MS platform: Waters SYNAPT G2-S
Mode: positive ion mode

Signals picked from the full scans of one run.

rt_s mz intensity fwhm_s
8 277.178 1.5e3 35
9 605.453 1.6e3 9
10 341.200 1.7e3 9
10 333.240 1.5e3 6
13 523.340 1.8e3 9
13 396.886 1.7e3 18
13 195.088 1.4e3 7
14 467.349 1.8e3 12
14 459.273 1.8e3 13
14 470.332 1.6e3 11
14 553.368 1.4e3 8
15 393.310 2.1e3 17
15 400.874 1.4e3 6
16 505.308 1.6e3 8
16 132.102 1.3e3 6
17 447.270 1.5e3 9
18 224.966 1.7e3 12
18 352.874 1.7e3 6
18 168.924 1.6e3 14
20 604.793 1.6e3 7
20 477.822 1.5e3 10
22 222.929 2.0e3 40
22 494.783 1.4e3 12
23 319.126 1.5e6 9
23 297.144 3.7e5 9
23 237.123 1.6e5 9
23 335.100 6.1e4 9
23 161.071 4.7e4 8
23 341.108 1.8e4 10
23 359.066 1.6e4 9
23 349.136 1.5e4 9
23 243.074 1.0e4 9
23 347.121 9.6e3 9
23 175.087 9.2e3 9
23 233.092 7.5e3 9
23 193.061 5.7e3 9
23 381.048 4.3e3 10
23 325.139 3.7e3 10
23 403.078 3.2e3 8
23 106.029 3.1e3 8
